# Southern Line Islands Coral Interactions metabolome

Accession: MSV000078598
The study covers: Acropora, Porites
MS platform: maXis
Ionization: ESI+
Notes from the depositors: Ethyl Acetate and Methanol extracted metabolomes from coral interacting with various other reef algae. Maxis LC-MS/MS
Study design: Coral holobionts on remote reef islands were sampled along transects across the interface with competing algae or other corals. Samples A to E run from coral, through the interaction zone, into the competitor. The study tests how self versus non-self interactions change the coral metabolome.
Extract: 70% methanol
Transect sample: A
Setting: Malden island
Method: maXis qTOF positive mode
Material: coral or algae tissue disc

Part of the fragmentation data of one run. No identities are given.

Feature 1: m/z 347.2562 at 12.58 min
No.;MZ;Height
1;142.072;1000
2;145.103;893
3;197.120;857
4;203.059;804
5;203.108;839
6;227.123;875
7;254.162;804
8;261.187;911
9;310.095;911
10;345.236;839

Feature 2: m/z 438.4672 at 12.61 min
No.;MZ;Height
1;109.104;234
2;123.040;330
3;144.100;261
4;181.081;275
5;186.184;747
6;207.090;280
7;317.257;238
8;436.262;335
9;436.303;326
10;438.466;1000

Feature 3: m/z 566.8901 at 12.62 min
No.;MZ;Height
1;158.964;472
2;226.951;1000
3;305.204;105
4;385.277;77
5;464.511;79
6;510.555;79
7;563.376;187
8;564.389;202
9;565.284;88
10;565.349;218

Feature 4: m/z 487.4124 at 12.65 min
No.;MZ;Height
1;137.062;337
2;181.089;306
3;205.122;301
4;303.153;342
5;419.230;446
6;485.283;492
7;485.320;363
8;485.353;378
9;485.392;658
10;487.415;1000

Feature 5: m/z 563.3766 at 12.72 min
No.;MZ;Height
1;158.964;309
2;226.952;1000
3;282.311;111
4;336.226;134
5;473.392;98
6;473.437;100
7;561.316;139
8;561.375;232
9;561.448;117
10;563.376;780

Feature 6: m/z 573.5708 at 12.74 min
No.;MZ;Height
1;243.945;221
2;431.244;221
3;485.437;217
4;505.347;225
5;515.395;261
6;530.528;466
7;570.372;336
8;571.466;451
9;571.504;1000
10;573.569;498

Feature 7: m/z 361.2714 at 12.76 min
No.;MZ;Height
1;148.113;561
2;158.965;643
3;207.101;582
4;226.952;867
5;257.076;582
6;304.124;520
7;341.362;582
8;359.202;531
9;359.396;531
10;361.269;1000

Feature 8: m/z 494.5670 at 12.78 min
No.;MZ;Height
1;123.042;75
2;153.054;56
3;158.964;140
4;198.130;72
5;226.948;114
6;240.263;79
7;240.991;70
8;319.182;88
9;492.324;67
10;494.565;1000

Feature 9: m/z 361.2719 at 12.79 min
No.;MZ;Height
1;121.100;376
2;158.965;1000
3;226.949;546
4;271.149;575
5;279.164;369
6;295.112;525
7;303.158;354
8;303.184;617
9;314.132;397
10;359.208;596

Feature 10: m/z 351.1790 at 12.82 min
No.;MZ;Height
1;53.997;348
2;185.114;356
3;219.135;371
4;221.093;477
5;237.173;333
6;245.090;394
7;265.175;333
8;273.142;333
9;331.166;356
10;349.183;1000

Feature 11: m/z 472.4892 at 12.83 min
No.;MZ;Height
1;99.866;98
2;123.042;100
3;138.147;104
4;172.115;172
5;255.156;182
6;263.201;104
7;303.111;98
8;303.205;100
9;470.254;114
10;472.487;1000

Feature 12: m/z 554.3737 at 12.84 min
No.;MZ;Height
1;158.967;542
2;203.122;578
3;226.951;916
4;261.104;605
5;419.322;726
6;508.545;556
7;551.355;789
8;552.355;845
9;552.604;1000
10;554.368;676

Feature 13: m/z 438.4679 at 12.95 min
No.;MZ;Height
1;186.186;554
2;187.191;108
3;200.199;122
4;213.206;94
5;214.213;130
6;215.216;151
7;242.248;97
8;298.314;97
9;391.765;106
10;438.466;1000

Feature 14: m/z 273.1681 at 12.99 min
No.;MZ;Height
1;111.044;305
2;122.055;322
3;166.079;297
4;171.100;271
5;187.129;288
6;198.136;271
7;199.137;339
8;206.144;246
9;210.854;169
10;273.165;1000

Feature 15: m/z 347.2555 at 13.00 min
No.;MZ;Height
1;91.056;900
2;209.074;860
3;237.148;800
4;281.124;840
5;289.225;780
6;317.173;860
7;331.197;920
8;345.164;820
9;345.202;1000
10;345.229;840

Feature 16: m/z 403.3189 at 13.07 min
No.;MZ;Height
1;123.083;600
2;123.119;635
3;196.081;706
4;219.102;589
5;226.945;576
6;299.197;624
7;343.226;906
8;347.155;1000
9;347.251;741
10;383.239;589

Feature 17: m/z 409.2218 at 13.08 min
No.;MZ;Height
1;123.041;479
2;158.962;531
3;159.082;521
4;165.090;573
5;167.073;490
6;184.067;500
7;371.183;604
8;407.191;490
9;407.232;1000
10;407.282;698

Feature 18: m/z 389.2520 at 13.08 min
No.;MZ;Height
1;108.053;72
2;124.122;75
3;178.987;73
4;236.137;73
5;331.185;73
6;331.264;78
7;368.817;108
8;387.248;183
9;387.290;75
10;389.252;1000

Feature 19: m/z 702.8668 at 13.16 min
No.;MZ;Height
1;158.963;130
2;226.951;1000
3;227.953;71
4;294.941;110
5;362.925;300
6;363.933;36
7;430.915;115
8;498.905;47
9;566.886;23
10;699.970;25

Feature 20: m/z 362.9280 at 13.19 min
No.;MZ;Height
1;90.978;108
2;158.964;1000
3;179.105;87
4;191.105;95
5;226.949;164
6;235.107;122
7;237.107;89
8;251.171;99
9;304.172;87
10;361.216;207

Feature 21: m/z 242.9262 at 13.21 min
No.;MZ;Height
1;137.082;783
2;137.110;783
3;138.126;1000
4;147.090;650
5;160.121;667
6;174.015;917
7;211.961;617
8;212.843;833
9;225.141;550
10;226.113;617

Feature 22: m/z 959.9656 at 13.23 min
No.;MZ;Height
1;226.953;1000
2;297.894;410
3;466.054;385
4;486.865;385
5;534.486;684
6;554.855;479
7;622.842;470
8;751.475;427
9;809.441;367
10;888.728;367

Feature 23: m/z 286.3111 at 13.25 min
No.;MZ;Height
1;111.079;1000
2;121.107;548
3;141.927;548
4;145.017;548
5;164.153;473
6;174.138;505
7;174.893;516
8;201.017;516
9;227.129;484
10;269.202;505

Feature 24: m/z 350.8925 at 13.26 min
No.;MZ;Height
1;190.031;369
2;220.933;550
3;232.929;1000
4;250.938;335
5;270.975;362
6;282.917;530
7;297.895;396
8;301.931;329
9;305.900;396
10;349.226;577

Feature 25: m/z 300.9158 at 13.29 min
No.;MZ;Height
1;125.066;616
2;191.084;628
3;204.099;721
4;217.911;1000
5;218.907;860
6;232.929;640
7;234.943;686
8;238.935;604
9;255.156;628
10;281.137;616

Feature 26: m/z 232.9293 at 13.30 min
No.;MZ;Height
1;96.931;449
2;101.948;395
3;140.917;1000
4;140.952;477
5;140.978;413
6;158.927;908
7;159.000;413
8;159.930;468
9;161.007;431
10;219.065;459

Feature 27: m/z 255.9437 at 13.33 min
No.;MZ;Height
1;107.089;215
2;140.918;215
3;144.906;228
4;145.898;219
5;156.892;237
6;158.927;1000
7;173.129;219
8;188.880;215
9;197.039;228
10;208.882;368

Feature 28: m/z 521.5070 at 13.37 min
No.;MZ;Height
1;143.087;495
2;271.132;526
3;272.297;526
4;309.139;485
5;405.847;722
6;407.726;516
7;443.498;495
8;448.339;526
9;480.468;1000
10;519.327;587

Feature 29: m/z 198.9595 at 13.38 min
No.;MZ;Height
1;116.979;510
2;120.949;481
3;121.923;442
4;128.960;471
5;140.959;894
6;145.110;558
7;152.958;433
8;167.068;452
9;174.978;1000
10;176.980;711

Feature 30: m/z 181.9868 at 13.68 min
No.;MZ;Height
1;98.959;419
2;101.942;505
3;116.932;1000
4;116.972;376
5;118.939;495
6;120.090;376
7;120.958;602
8;130.069;559
9;134.938;365
10;158.965;516

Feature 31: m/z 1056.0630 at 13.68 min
No.;MZ;Height
1;135.051;197
2;181.077;202
3;359.218;208
4;421.291;249
5;770.593;249
6;843.207;243
7;865.615;289
8;943.990;1000
9;944.214;214
10;950.597;243

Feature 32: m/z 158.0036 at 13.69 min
No.;MZ;Height
1;89.941;419
2;95.059;183
3;98.896;376
4;106.994;1000
5;122.918;495
6;129.066;355
7;134.945;441
8;135.978;430
9;138.965;527
10;144.093;484

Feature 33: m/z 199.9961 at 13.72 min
No.;MZ;Height
1;101.953;362
2;107.951;388
3;120.955;914
4;138.968;388
5;156.971;1000
6;157.977;457
7;158.907;414
8;158.964;750
9;158.995;543
10;174.972;612

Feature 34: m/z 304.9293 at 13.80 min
No.;MZ;Height
1;145.105;378
2;196.904;378
3;199.026;459
4;201.955;392
5;212.910;392
6;231.932;378
7;245.893;662
8;263.906;1000
9;270.919;372
10;281.916;487

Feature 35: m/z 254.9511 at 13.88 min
No.;MZ;Height
1;116.929;531
2;121.094;561
3;137.073;531
4;167.011;521
5;183.912;469
6;202.924;1000
7;216.938;745
8;218.883;541
9;234.951;918
10;235.948;510

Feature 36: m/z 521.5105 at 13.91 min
No.;MZ;Height
1;107.970;468
2;404.493;670
3;438.840;578
4;442.483;578
5;445.835;542
6;451.494;734
7;451.522;514
8;480.472;1000
9;505.563;459
10;507.510;697

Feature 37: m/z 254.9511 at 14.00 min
No.;MZ;Height
1;115.054;404
2;157.947;430
3;162.059;386
4;165.899;395
5;166.963;430
6;194.904;833
7;199.915;491
8;216.942;1000
9;216.963;412
10;236.953;412
